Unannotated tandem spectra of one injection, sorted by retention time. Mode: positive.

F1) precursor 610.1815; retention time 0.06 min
355.069:100 285.009:29 221.084:24 299.061:21 239.094:17 149.045:15 281.051:12 415.036:10 400.984:9 418.995:8 344.976:6 167.055:5 225.042:3 373.080:2 489.054:2

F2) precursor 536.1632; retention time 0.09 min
299.061:100 281.051:56 149.045:49 415.036:43 344.976:23 167.055:18 359.028:17 221.084:10 223.063:9 341.017:7 239.094:7 326.965:3 225.043:3 503.107:2 355.069:2

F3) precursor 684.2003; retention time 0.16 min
359.028:100 341.017:40 149.045:40 225.042:35 285.009:34 221.084:31 355.069:24 299.061:22 239.094:17 167.055:15 281.051:11 400.984:10 418.997:6 324.985:5 342.994:4 429.088:4 223.063:3 227.021:3

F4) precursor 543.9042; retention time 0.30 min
525.938:100 527.448:67 481.574:50 526.730:48 499.519:42 498.723:41 463.862:40 509.599:20 252.924:16 501.396:15 355.379:14 480.909:14 354.438:13 486.400:13 459.350:12 417.326:12 508.402:12 491.560:11 482.417:11 152.097:11 426.902:11 416.714:10

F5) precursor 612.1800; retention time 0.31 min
357.067:100 285.009:79 287.006:78 355.069:66 221.084:57 149.045:55 301.059:42 299.062:40 286.010:37 356.070:35 239.095:34 167.055:30 281.051:25 402.982:23 223.081:23 420.992:23 300.061:20 241.092:17 283.049:15 222.085:15 151.041:14 240.095:13

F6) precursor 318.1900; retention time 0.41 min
301.329:100 300.281:81 273.291:75 255.180:36 277.072:32 282.110:28 218.234:26 215.070:24 157.162:22 272.253:20 205.926:19 275.045:17 161.185:13 211.260:13 195.242:12 291.356:11 258.240:11 237.261:10 97.044:10 229.153:9 203.108:8 194.062:8

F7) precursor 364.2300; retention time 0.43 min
346.400:100 301.279:91 347.261:74 319.196:61 251.302:49 329.325:46 248.263:43 277.237:33 123.124:33 345.732:33 169.183:27 274.996:22 265.294:21 283.342:20 152.134:18 306.226:17 289.057:17 328.233:17 323.131:14 296.149:13 321.240:12 125.015:12

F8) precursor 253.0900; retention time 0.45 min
235.236:100 236.297:23 195.153:22 138.146:19 217.250:13 154.180:7 140.140:6 193.231:6 178.174:5 141.161:5 156.181:4 194.065:4 210.024:4 165.098:4 139.158:4 175.192:4 209.012:4 137.072:3 179.222:3 182.121:2 212.117:2

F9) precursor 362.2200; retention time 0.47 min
345.295:100 317.364:71 288.335:42 302.215:36 97.086:34 232.247:33 304.323:26 114.989:26 321.284:23 142.959:21 320.129:21 281.076:18 303.152:17 335.222:16 319.352:15 157.185:15 242.288:13 159.098:12 285.299:11 171.146:11 318.126:11 326.270:10

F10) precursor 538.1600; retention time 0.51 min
301.058:100 417.034:98 299.061:83 283.048:58 149.045:56 281.050:44 300.061:40 505.104:25 361.025:20 167.055:19 282.051:19 416.037:19 346.974:15 151.041:14 223.064:13 415.035:11 221.084:11 150.043:8 344.973:8 343.016:7 359.028:6 225.060:6

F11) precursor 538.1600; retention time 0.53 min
521.236:100 505.277:37 283.199:10 281.162:7 282.187:3

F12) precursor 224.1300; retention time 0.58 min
152.083:100 180.040:31 164.966:29 166.127:28 188.148:27 152.878:22 183.159:17 139.030:15 110.124:13 197.131:12 127.160:12 182.105:10 121.107:8 179.048:6 178.170:5 219.147:4

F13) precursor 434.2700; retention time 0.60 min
371.288:100 417.253:68 389.163:65 416.267:63 323.053:55 321.169:25 325.065:23 353.289:21 169.199:20 375.165:16 357.331:15 398.411:14 271.248:13 337.251:13 346.221:12 137.097:12 125.036:11 322.214:11 411.736:11 320.260:11 391.145:11 376.650:10

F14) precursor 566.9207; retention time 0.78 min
549.029:100 526.110:78 549.729:56 507.253:29 531.249:18 550.497:17 522.463:15 527.598:15 518.020:13 504.564:13 509.433:13 521.518:12 326.321:12 291.350:12 485.456:11 426.451:10 493.659:10 466.054:10 345.370:10 139.114:10 451.279:9 450.285:9

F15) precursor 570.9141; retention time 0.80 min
553.579:100 554.441:58 552.636:45 525.720:40 526.649:37 510.988:37 507.384:28 530.161:26 527.742:25 508.546:20 455.539:19 561.706:18 482.480:18 459.307:15 473.288:14 485.275:14 487.226:12 199.223:12 481.021:11 528.916:11 490.461:11 297.257:10

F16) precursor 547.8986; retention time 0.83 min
529.921:100 485.307:50 530.737:45 503.444:30 538.743:23 416.459:22 512.426:21 435.330:20 471.188:19 467.479:19 487.170:19 425.388:18 417.680:18 466.525:18 539.890:16 504.251:16 491.858:16 233.781:15 482.153:15 450.469:15 264.205:14 542.594:14

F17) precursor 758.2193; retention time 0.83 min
299.061:100 359.028:80 149.044:65 281.051:62 415.036:55 355.069:41 221.084:34 341.017:33 225.042:24 239.095:24 344.978:20 167.056:19 285.010:14 429.083:12 184.074:7 583.864:5 475.006:5 223.066:4 297.172:4 507.451:4 556.689:4 733.999:4

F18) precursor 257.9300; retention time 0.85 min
257.931:100 154.941:68 219.772:57 152.805:52 113.060:49 123.126:48 219.983:47 99.138:47 172.947:46 252.980:40

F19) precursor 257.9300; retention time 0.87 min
240.166:100 217.128:64 213.172:47 155.087:30 200.183:26 230.278:16 159.085:16 191.104:15 185.066:13 242.152:13 186.187:12 184.180:12 215.143:11 250.135:8 231.779:7 153.091:7 166.123:6 92.107:5 110.875:3

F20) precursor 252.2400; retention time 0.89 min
180.194:100 153.193:24 234.254:8 180.909:3 235.269:3

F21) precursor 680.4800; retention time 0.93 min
662.380:100 663.070:60 624.457:33 495.496:25 583.161:25 636.203:24 617.685:23 671.397:22 622.552:20 620.330:18 601.170:17 548.820:15 578.995:14 565.856:13 635.032:13 621.574:13 596.252:13 577.124:11 283.204:10 591.097:10 644.456:10 537.673:10

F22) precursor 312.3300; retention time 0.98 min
253.209:100 97.121:49 140.130:46 277.323:46 165.178:45 250.187:39 182.206:37 183.132:37 180.216:30 255.222:29 207.157:29 214.082:28 159.170:27 236.295:27 167.214:26 193.203:26 114.108:22 108.967:19 137.175:17 175.183:17 215.024:17 163.167:16

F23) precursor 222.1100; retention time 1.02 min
178.221:100 204.233:61 205.215:58 162.013:27 180.107:24 153.147:18 181.136:17 164.187:7 125.168:5 61.041:5 196.847:4

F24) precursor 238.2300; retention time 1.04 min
166.210:100 197.158:38 139.123:34 220.210:29 124.101:29 196.172:14 221.213:9 125.043:5 194.215:4 198.165:4 178.193:4 166.972:4 179.178:3 113.043:3 210.144:3 153.113:3 187.177:2 222.240:2 195.184:2

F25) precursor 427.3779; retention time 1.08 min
269.288:100 287.311:21 315.233:18 129.038:16 409.249:15 185.178:14 297.236:4 339.340:3 367.266:3 410.473:3 368.219:3 385.356:3 364.109:3 329.198:2 365.121:2 397.357:2

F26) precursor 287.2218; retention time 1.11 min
245.254:100 269.255:60 177.154:50 185.173:34 251.216:31 227.274:30 270.235:30 243.130:23 242.180:21 241.276:16 197.007:13 225.099:12 157.144:11 231.238:11 246.923:10 252.281:9 193.849:6 226.012:6 129.014:5 169.130:5 171.221:4 285.311:4

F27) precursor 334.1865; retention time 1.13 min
316.393:100 289.246:82 317.233:73 271.210:48 276.260:24 135.156:22 290.233:19 306.331:19 292.238:18 169.193:14 278.344:13 158.963:12 231.188:12 111.134:11 291.324:11 149.163:11 253.286:10 109.148:10 138.084:10 243.255:9 241.289:9 119.897:9

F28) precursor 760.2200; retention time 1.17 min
505.349:100 281.183:66 283.146:48 504.320:44 431.354:41 503.340:31 282.247:28 430.306:25 742.572:22 429.248:21 700.227:16 575.796:12 221.213:12 662.416:11 725.125:10 356.214:10 305.993:9 355.194:9 715.788:8 325.126:8 722.065:7 370.298:7

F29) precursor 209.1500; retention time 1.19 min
149.156:100 135.081:89 163.202:49 99.114:40 133.160:33 83.039:28 182.107:23 192.244:20 62.095:17 161.005:17 198.852:14 173.025:13 176.984:10

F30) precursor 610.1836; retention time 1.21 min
355.070:100 285.009:28 221.084:25 299.062:21 149.045:16 239.095:16 281.051:11 415.036:10 400.984:9 418.995:8 167.055:6 344.976:4 489.056:2 225.042:2 373.081:2

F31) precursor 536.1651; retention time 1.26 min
299.061:100 281.051:55 149.045:47 415.036:45 344.976:21 167.055:18 359.028:16 223.063:9 221.084:9 239.094:6 341.018:6 326.966:3 225.042:3 355.068:2 503.106:2

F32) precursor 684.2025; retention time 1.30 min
359.028:100 341.017:46 149.045:40 225.042:39 285.009:35 221.084:34 355.069:27 299.061:20 239.094:20 167.055:16 281.051:13 400.985:12 418.992:9 223.064:7 429.087:5 324.987:5 342.995:5 344.973:4 475.002:4 227.020:2

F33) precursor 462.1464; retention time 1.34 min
445.338:100 444.457:17 399.397:11 417.296:9 427.492:4 402.093:4 377.201:2 403.108:2

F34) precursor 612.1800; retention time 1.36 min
357.067:100 355.069:63 356.070:36 221.084:28 285.009:25 149.045:23 287.007:23 299.061:20 239.094:18 301.058:18 417.035:12 223.081:12 402.982:12 420.992:11 281.050:11 286.011:9 300.062:8 283.048:8 167.055:8 222.084:6 346.974:6 240.095:5

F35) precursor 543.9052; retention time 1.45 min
527.189:100 526.259:100 500.200:100 499.157:84 481.316:75 484.076:65 426.999:53 525.511:52 527.965:40 445.395:39 486.431:38 407.346:36 538.017:30 516.259:29 455.017:28 421.496:27 411.343:25 409.679:24 487.504:22 412.258:21 317.036:20 403.163:19

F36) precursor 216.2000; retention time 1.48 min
198.185:100 192.912:7 106.918:6 198.106:6 98.108:6 200.169:5 93.094:5 172.031:5 147.088:5 119.969:5 130.098:5 117.158:5

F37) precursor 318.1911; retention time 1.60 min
301.204:100 300.290:79 272.796:21 260.203:15 205.931:15 99.022:14 141.168:13 287.353:11 203.103:10 259.214:9 277.101:8 255.134:8 173.210:8 232.975:8 155.119:7 192.180:6 183.130:6 101.069:6 258.108:5 175.085:5 165.181:5 227.182:5

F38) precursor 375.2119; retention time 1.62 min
359.154:100 331.187:95 358.294:90 313.321:77 341.317:49 332.191:28 317.052:25 335.189:20 316.149:19 302.265:18 169.134:17 157.074:16 111.151:15 167.181:12 318.028:12 155.176:11 261.187:10 319.379:10 209.178:10 215.030:9 301.291:9 279.302:8

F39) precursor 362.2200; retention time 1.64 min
299.292:100 345.266:98 232.286:72 317.068:68 302.160:59 344.284:51 303.143:47 327.362:46 264.122:27 320.078:25 305.382:24 321.114:24 165.183:21 281.304:21 275.174:20 273.108:20 160.196:19 274.271:17 180.977:17 304.179:16 267.240:16 317.844:16

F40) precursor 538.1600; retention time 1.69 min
301.059:100 299.061:93 149.045:77 417.035:67 283.048:49 281.051:40 300.062:39 346.973:32 167.055:28 282.051:23 151.041:22 361.025:21 415.035:15 416.038:12 344.974:12 221.085:11 223.064:10 169.052:10 359.028:9 343.013:8 345.976:8 150.043:7

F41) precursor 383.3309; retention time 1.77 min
365.283:100 338.090:36 323.125:32 327.171:32 366.184:31 267.254:25 339.048:25 285.091:17 325.250:17 324.238:16 342.046:13 346.776:12 191.240:12 299.778:11 340.075:11 234.165:10 279.104:10 253.211:10 207.250:10 225.227:9 281.209:9 175.103:9

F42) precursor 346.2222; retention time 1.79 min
283.332:100 257.114:53 287.197:43 286.209:39 183.190:33 169.201:30 302.351:27 305.102:22 180.800:20 241.303:17 247.822:16 310.302:16 304.304:15 281.949:15 261.200:14 267.209:13 298.125:13 262.229:12 223.277:11 311.095:11 226.247:11 185.149:11

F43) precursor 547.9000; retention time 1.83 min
530.270:100 503.585:62 485.324:52 467.310:43 466.526:41 504.335:37 488.147:36 529.290:35 513.083:26 462.491:26 531.274:23 507.280:22 501.571:21 512.274:20 449.213:19 388.108:17 489.455:17 518.290:17 285.338:16 385.350:15 354.728:15 317.237:14

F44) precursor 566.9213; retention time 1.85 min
548.669:100 549.649:93 526.208:83 469.379:32 531.484:29 530.460:28 503.788:28 507.259:26 438.025:26 521.811:22 471.114:20 525.447:19 477.130:17 481.198:15 324.219:15 561.689:14 533.599:14 376.427:14 522.439:13 341.368:13 427.461:12 558.235:12

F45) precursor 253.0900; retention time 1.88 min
181.219:100 217.216:49 197.224:36 193.193:36 155.040:25 139.140:24 154.076:22 149.110:20 123.075:16 111.877:15 225.139:14 169.143:13 125.076:13 194.200:12 147.169:10 167.041:9 210.233:9 114.996:9 135.126:9 177.183:9 163.168:8 137.105:7

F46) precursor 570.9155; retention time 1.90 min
553.311:100 554.409:73 511.210:62 530.239:42 525.502:38 526.361:32 451.411:32 507.540:26 459.410:25 562.151:23 410.938:22 325.327:21 528.962:20 524.472:19 552.190:19 473.285:18 513.553:18 539.824:18 450.258:17 535.496:16 447.435:15 407.225:14

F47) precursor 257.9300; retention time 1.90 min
257.932:100 98.975:75 160.028:46 136.930:41 154.943:31 113.060:30 172.950:30 93.035:27 240.209:24 173.139:24 105.868:22 155.130:21

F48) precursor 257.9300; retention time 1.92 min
240.242:100 239.174:66 197.204:48 212.194:43 213.273:39 217.061:34 198.245:24 248.289:10 153.088:9 231.040:8 158.175:6 211.217:6 223.277:6 139.171:6 230.290:5 200.040:5 214.082:4 232.272:4

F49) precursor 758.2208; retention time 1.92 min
299.061:100 359.028:72 415.035:60 149.045:56 281.051:51 221.084:42 355.069:38 341.018:33 225.042:33 239.095:19 167.055:18 344.977:16 429.087:12 285.009:12 475.005:6 184.071:5 454.767:5 429.926:4 112.062:4 604.887:4 106.910:3 215.991:3

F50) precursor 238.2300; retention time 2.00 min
166.198:100 124.101:39 139.116:38 197.140:31 220.256:18 196.205:15 126.092:15 181.220:8 141.086:8 221.194:8 178.162:7 182.158:6 113.142:5 175.078:4 140.093:3 198.047:3 167.013:3 162.119:2

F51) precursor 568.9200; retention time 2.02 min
551.016:100 551.787:89 505.762:53 509.086:41 523.829:40 527.097:31 525.133:27 528.120:26 471.259:23 508.344:21 478.867:20 552.840:20 510.104:18 532.807:16 490.437:16 481.379:14 512.656:14 400.779:14 414.250:13 395.060:13 195.176:12 465.119:11

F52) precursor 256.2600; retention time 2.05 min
239.191:100 215.159:77 197.137:63 197.920:32 195.987:29 240.117:16 141.917:13 210.268:12 165.204:10 224.237:9 191.214:9 209.031:8 127.099:8 181.216:8 211.020:7 172.867:7 195.076:5 192.176:5 128.148:4 229.115:4 136.068:4 229.794:3

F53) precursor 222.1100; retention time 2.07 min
178.173:100 207.242:10 126.146:8 179.132:8 163.116:6 107.048:6 213.776:6 181.160:5 140.103:5 197.084:5 165.177:4 125.058:4 148.189:4 199.026:3 74.021:2

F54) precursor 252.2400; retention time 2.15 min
195.172:100 210.264:32 181.105:32 207.136:19 108.898:13 154.118:12 164.162:11 211.240:10 224.249:10 208.201:8 152.182:6 142.172:5 228.954:5 217.134:3 196.091:3 212.791:2

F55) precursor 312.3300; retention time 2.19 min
293.215:100 251.727:94 270.147:78 134.824:61 254.203:58 215.242:58 250.021:45 200.201:42 214.205:40 143.171:39 154.077:31 224.037:29 241.202:28 126.124:27 221.270:25 212.060:20 278.074:20 269.047:18 239.264:17

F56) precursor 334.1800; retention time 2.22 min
317.318:100 316.303:96 290.165:39 271.317:32 289.037:32 170.975:20 306.368:19 275.130:17 187.187:15 251.842:13 157.061:13 148.946:12 222.124:11 291.256:10 145.155:10 167.215:10 123.162:9 294.056:9 154.868:8 298.255:8 246.169:8 264.165:8

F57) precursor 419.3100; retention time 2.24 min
401.174:100 275.318:67 359.034:57 356.312:53 402.222:47 293.335:32 363.405:28 377.069:28 331.203:20 378.248:16 384.309:13 361.295:13 375.853:11 317.271:10 149.110:10 383.288:10 322.110:10 305.259:9 364.906:8 297.270:8 347.191:8 379.353:7

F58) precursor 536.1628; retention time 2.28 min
299.061:100 281.051:54 149.045:46 415.036:44 344.976:23 167.055:18 359.028:15 221.084:9 223.063:8 341.017:7 239.094:6 225.042:3 326.965:3 503.107:2

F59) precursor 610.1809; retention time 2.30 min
355.069:100 285.009:29 221.084:24 299.061:21 239.094:16 149.045:15 281.051:12 415.035:10 418.995:9 400.984:8 167.055:7 344.976:4 225.042:3 489.053:2

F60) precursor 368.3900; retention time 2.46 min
350.357:100 327.200:48 323.165:37 308.909:27 351.426:27 340.750:23 325.253:18 307.699:8 271.265:7 298.341:7 243.218:7 324.087:5 256.298:5 145.184:5 316.382:5 255.276:4 196.047:4 312.339:4 327.961:4 263.216:3 121.016:3 195.156:3

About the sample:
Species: Homo sapiens
Instrument: LTQ Orbitrap Velos
Preparation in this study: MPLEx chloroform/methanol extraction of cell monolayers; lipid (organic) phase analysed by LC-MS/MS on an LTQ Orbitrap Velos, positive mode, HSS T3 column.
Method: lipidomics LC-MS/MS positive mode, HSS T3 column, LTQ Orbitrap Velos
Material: primary human airway epithelial cells
Treatment: mock infection
Time: 24 h
Study: Primary human airway epithelial cells lipidome response to an icMERS coronavirus MHAE003
